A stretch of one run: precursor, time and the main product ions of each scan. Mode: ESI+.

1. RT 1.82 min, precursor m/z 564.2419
mz INTENSITY
232.061 122
250.071 40
285.124 64
328.129 123
329.113 59
346.140 218
371.135 80
372.119 89
389.146 999

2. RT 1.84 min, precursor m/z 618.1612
mz INTENSITY
50.954 61
374.274 71
400.061 78
418.069 135
419.056 93
428.025 79
443.064 213
444.051 353
461.076 999
532.150 96
575.154 287
601.142 95
618.161 144

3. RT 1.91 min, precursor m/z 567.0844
mz INTENSITY
59.981 54
72.984 61
110.095 54
115.955 61
121.028 139
139.039 70
150.040 64
153.018 199
164.897 60
218.977 296
226.814 62
236.987 197
254.998 121
260.986 84
271.241 86
278.998 205
295.009 150
311.001 72
313.018 138
331.029 132
334.078 261
338.998 512
357.009 999
375.019 829
393.030 225
405.483 90

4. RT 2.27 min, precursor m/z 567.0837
mz INTENSITY
82.106 55
97.014 61
121.029 97
218.977 470
236.987 254
242.974 67
278.997 127
295.008 193
311.001 68
313.019 109
320.991 63
331.030 125
334.010 250
338.998 724
357.009 999
375.019 920
393.030 209
421.504 107
550.693 71
567.085 66

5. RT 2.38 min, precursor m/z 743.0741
mz INTENSITY
153.018 327
291.995 76
309.061 121
331.150 79
334.983 78
352.994 198
358.946 95
362.980 126
380.992 127
399.001 999
400.008 92
417.011 99
533.004 288
551.011 213
707.057 114

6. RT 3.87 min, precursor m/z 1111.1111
mz INTENSITY
81.034 26
109.029 53
127.039 35
153.018 456
193.013 40
221.008 196
239.018 27
259.025 43
261.040 35
277.034 999
303.014 188
449.036 43
459.017 32
477.032 111
746.271 20

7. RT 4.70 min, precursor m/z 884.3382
mz INTENSITY
149.060 27
161.060 34
167.070 999
181.086 82
193.086 167
197.081 24
209.081 131
211.097 285
223.042 68
312.088 31

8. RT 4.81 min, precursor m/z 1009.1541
mz INTENSITY
109.029 39
127.039 38
153.018 427
235.023 21
259.023 25
261.038 24
277.034 999
303.014 254
319.008 48
375.069 21
393.081 35
935.076 38

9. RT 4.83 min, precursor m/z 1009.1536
mz INTENSITY
109.029 31
127.039 45
153.018 444
259.025 27
277.035 999
303.014 267
319.009 48
393.082 40
935.078 43

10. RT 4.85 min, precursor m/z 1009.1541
mz INTENSITY
81.034 21
109.029 33
127.040 40
153.018 418
259.024 37
277.035 999
303.014 286
319.005 28
321.025 37
393.081 31
935.076 42

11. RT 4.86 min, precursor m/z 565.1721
mz INTENSITY
147.045 23
153.019 26
193.086 90
211.097 344
232.071 407
233.079 50
234.086 999
235.094 122
413.157 119
443.167 58
565.167 550

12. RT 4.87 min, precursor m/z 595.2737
mz INTENSITY
57.978 12
82.936 20
96.059 14
104.896 15
127.039 44
153.017 24
167.141 16
287.054 34
317.068 21
334.070 20
334.102 25
334.135 22
359.096 30
368.125 24
398.133 132
513.732 17
525.235 40
565.205 16
595.273 999

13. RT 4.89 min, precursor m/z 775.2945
mz INTENSITY
57.990 27
61.070 28
117.865 32
175.037 259
217.084 36
277.105 43
325.105 212
334.092 47
400.148 48
447.171 34
473.179 999
722.282 41
775.296 507

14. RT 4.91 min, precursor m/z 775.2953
mz INTENSITY
63.956 21
175.037 248
316.302 26
325.105 292
400.148 63
473.179 999
496.316 25
775.295 454

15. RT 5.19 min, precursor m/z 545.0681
mz INTENSITY
153.018 70
303.014 68
365.121 999

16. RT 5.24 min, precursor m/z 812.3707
mz INTENSITY
94.021 22
167.070 999
193.086 122
211.096 314
310.084 22
334.099 33
334.133 40
508.415 24
528.891 27
746.335 46

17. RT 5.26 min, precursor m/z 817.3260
mz INTENSITY
75.070 53
82.008 50
189.053 71
233.080 92
349.856 63
445.181 125
589.228 150
655.267 86
747.639 104
817.324 999

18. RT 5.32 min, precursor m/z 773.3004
mz INTENSITY
56.992 34
59.897 35
77.987 40
121.139 40
154.021 41
334.032 45
334.070 82
334.104 63
365.122 101
382.293 44
399.141 108
413.158 377
423.954 49
472.018 40
576.218 191
670.278 60
773.298 999

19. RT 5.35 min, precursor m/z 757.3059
mz INTENSITY
75.096 47
100.027 39
131.975 40
132.064 41
153.017 46
280.201 48
334.119 99
334.153 94
334.189 63
349.128 65
350.132 103
363.141 83
443.113 91
560.224 238
757.303 999

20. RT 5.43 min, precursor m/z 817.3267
mz INTENSITY
82.922 70
90.023 48
306.113 61
334.105 86
334.143 138
334.239 66
369.756 64
393.183 57
395.129 74
409.150 77
427.173 58
464.846 63
524.638 57
606.228 133
724.271 64
787.151 65
817.327 999

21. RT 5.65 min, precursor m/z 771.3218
mz INTENSITY
63.071 19
153.018 76
189.052 37
257.210 24
334.154 53
334.197 74
349.126 43
350.133 67
363.141 132
369.977 23
377.157 30
415.170 25
421.753 25
560.222 195
561.231 37
670.328 32
771.319 999

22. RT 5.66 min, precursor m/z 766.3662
mz INTENSITY
167.070 999
181.086 24
193.086 122
211.097 276
321.135 25

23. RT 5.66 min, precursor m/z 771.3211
mz INTENSITY
76.938 8
121.994 8
153.018 25
189.052 20
349.125 34
350.134 60
363.141 125
370.138 28
377.155 18
383.149 15
413.158 15
415.173 16
427.175 18
443.167 18
545.201 13
555.729 12
560.223 184
561.232 31
747.702 11
771.320 999

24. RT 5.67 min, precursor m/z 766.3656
mz INTENSITY
167.070 999
181.086 30
193.086 122
195.102 20
211.097 309
235.097 22

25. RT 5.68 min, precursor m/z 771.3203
mz INTENSITY
55.998 18
74.035 21
141.144 23
153.018 83
222.187 23
240.837 23
350.134 72
363.141 116
443.166 30
560.223 173
561.230 56
747.694 31
771.320 999

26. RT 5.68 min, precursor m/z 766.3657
mz INTENSITY
57.993 51
76.054 54
167.070 999
193.087 117
211.097 280
280.209 68
294.039 63
313.203 64
576.101 67

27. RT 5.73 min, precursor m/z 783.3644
mz INTENSITY
167.070 999
168.074 295
181.086 23
193.086 124
194.089 53
211.097 381
212.100 145
277.034 54
303.014 49

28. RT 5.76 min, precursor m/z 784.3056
mz INTENSITY
135.128 31
153.018 51
167.070 999
168.074 244
169.076 52
193.086 101
211.097 354
212.100 168
213.102 55
248.253 46
277.034 84
278.039 52
303.014 60
304.019 57
329.116 117
333.193 46
349.825 48
402.145 435
475.865 51
670.269 85
670.374 67
746.338 85
784.303 95

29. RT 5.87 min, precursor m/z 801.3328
mz INTENSITY
82.939 47
99.999 36
118.141 41
174.094 48
175.037 44
301.300 49
334.196 138
334.237 84
379.136 115
380.144 139
393.151 110
418.961 54
427.176 111
443.171 83
590.234 152
670.348 68
746.446 73
801.332 999

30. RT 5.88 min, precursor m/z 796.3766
mz INTENSITY
167.070 999
181.086 32
193.086 170
195.102 28
211.097 374
334.203 81
421.752 29
548.779 37
586.403 25
706.599 25

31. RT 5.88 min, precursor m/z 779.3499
mz INTENSITY
167.070 999
181.086 41
193.086 118
205.087 24
211.097 194

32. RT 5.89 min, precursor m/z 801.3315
mz INTENSITY
56.938 29
88.988 28
99.081 28
112.991 27
153.018 84
189.052 55
230.060 36
379.134 105
380.144 202
393.152 62
427.173 70
443.168 67
590.235 154
643.866 33
801.331 999

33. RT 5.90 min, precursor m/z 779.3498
mz INTENSITY
167.070 999
181.087 36
193.087 157
195.101 25
205.086 33
211.097 210
235.096 21

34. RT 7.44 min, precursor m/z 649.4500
mz INTENSITY
67.940 29
89.932 31
98.128 33
174.883 36
177.088 865
181.016 32
193.120 315
207.099 431
223.130 999
253.141 648
269.172 90
283.151 53
284.011 35
299.181 68
329.695 36
369.223 61
410.848 34
507.428 37
559.624 35
571.981 38

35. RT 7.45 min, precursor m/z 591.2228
mz INTENSITY
57.071 29
89.060 31
95.086 28
133.065 37
133.086 30
137.060 999
151.075 162
161.060 70
163.076 48
163.148 32
165.091 37
171.080 35
175.075 144
177.090 39
189.091 181
191.107 53
201.091 38
203.106 340
205.050 145
243.211 52
247.060 567
261.221 103
295.133 34
313.274 151
325.144 34
327.158 84
335.258 97
583.867 26

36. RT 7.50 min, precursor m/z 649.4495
mz INTENSITY
59.050 41
131.107 47
177.088 926
193.120 365
207.099 534
223.130 999
251.125 29
253.141 625
269.172 75
283.152 42
297.167 24
299.182 85
369.225 52

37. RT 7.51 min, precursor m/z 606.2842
mz INTENSITY
163.099 6
168.979 6
191.853 5
200.896 5
261.222 7
327.290 12
328.296 6
335.258 7
444.003 9
459.218 101
460.228 9
461.236 6
505.260 20
519.239 90
531.240 8
546.260 75
547.271 151
547.355 8
574.256 75
578.289 7
591.258 26
606.284 999

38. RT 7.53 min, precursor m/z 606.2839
mz INTENSITY
327.290 10
328.293 9
336.259 6
459.218 102
460.222 7
492.252 5
505.259 21
519.239 86
531.243 11
546.259 61
547.271 144
563.264 8
574.257 64
591.262 28
606.284 999

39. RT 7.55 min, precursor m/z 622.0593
mz INTENSITY
125.097 63
138.100 52
308.149 60
475.212 172
484.918 539
498.933 215
503.246 123
512.950 999
535.273 357
536.242 196
540.980 120
562.255 677
562.401 76
563.264 613
622.062 96

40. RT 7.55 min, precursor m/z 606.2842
mz INTENSITY
327.287 7
328.292 7
336.262 8
459.218 101
460.226 11
505.261 18
519.238 83
531.237 8
533.258 5
546.261 63
547.270 142
574.256 65
576.236 6
578.290 6
591.259 24
606.284 999

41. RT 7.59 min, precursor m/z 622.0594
mz INTENSITY
140.826 54
157.904 56
305.929 70
313.800 56
393.480 52
448.223 61
475.214 107
484.917 337
498.935 245
502.238 65
503.242 77
512.947 496
516.056 61
530.638 57
535.272 240
536.242 78
540.981 143
562.255 999
563.267 542

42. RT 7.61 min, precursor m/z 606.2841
mz INTENSITY
459.218 103
460.227 8
505.263 19
519.239 83
531.238 9
546.260 82
547.271 151
563.268 6
574.257 65
578.282 6
591.261 28
606.284 999

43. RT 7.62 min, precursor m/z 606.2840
mz INTENSITY
459.218 103
460.224 8
505.263 15
519.238 80
531.239 9
546.260 78
547.271 152
563.264 7
574.257 61
578.291 5
591.261 25
591.928 6
606.284 999

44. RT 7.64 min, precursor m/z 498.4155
mz INTENSITY
137.009 31
153.004 177
155.019 183
171.014 999
194.030 50
221.103 70
223.118 116
239.113 318
391.306 202
407.301 24
475.400 319

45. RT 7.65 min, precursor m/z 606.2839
mz INTENSITY
459.218 105
460.226 10
505.262 16
519.239 82
531.236 8
546.260 90
547.271 141
563.271 5
574.257 65
578.294 6
591.261 26
591.927 16
606.284 999

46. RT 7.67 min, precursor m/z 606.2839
mz INTENSITY
177.088 7
207.099 6
223.130 7
459.218 107
460.224 9
505.262 18
519.238 75
531.239 8
546.260 89
547.271 145
574.257 68
578.288 8
591.260 26
606.284 999

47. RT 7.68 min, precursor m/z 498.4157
mz INTENSITY
137.009 27
153.003 173
155.019 162
171.014 999
194.030 46
221.103 64
223.118 139
239.113 369
391.306 200
407.301 28
457.389 30
475.400 299

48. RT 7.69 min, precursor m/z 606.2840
mz INTENSITY
177.088 21
178.093 7
193.119 6
207.099 11
223.130 14
224.134 7
253.140 11
254.144 7
459.218 112
460.225 9
505.263 16
519.238 90
531.237 11
546.260 89
547.271 142
563.265 6
574.257 65
578.295 7
591.261 26
606.284 999

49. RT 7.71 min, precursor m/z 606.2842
mz INTENSITY
177.088 41
178.093 13
193.120 8
207.099 28
208.102 11
223.130 33
224.133 13
253.141 25
254.144 14
295.188 6
296.192 6
371.240 5
372.243 8
459.218 105
460.224 8
505.264 18
519.239 80
531.238 10
546.260 92
547.270 147
563.265 6
574.257 65
578.292 6
591.262 27
606.284 999

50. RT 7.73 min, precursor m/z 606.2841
mz INTENSITY
177.088 54
178.092 14
193.120 16
207.099 33
208.103 14
223.130 38
224.133 19
253.141 28
254.144 18
295.188 7
296.191 7
325.198 7
326.202 8
372.242 7
459.218 108
460.226 7
505.262 15
519.239 81
531.239 7
546.260 77
547.271 138
563.264 7
574.257 67
578.292 8
591.262 24
606.284 999

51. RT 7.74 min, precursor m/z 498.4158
mz INTENSITY
137.009 31
153.003 167
155.019 187
171.014 999
194.030 52
221.103 71
223.118 144
239.113 365
262.129 21
391.306 214
407.301 26
457.390 25
475.400 332

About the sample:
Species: Carpinus betulus
Mass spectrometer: Orbitrap Fusion
Material: flower
Setting: botanical garden, adult live plants
Dataset: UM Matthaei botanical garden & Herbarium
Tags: Plant peptides
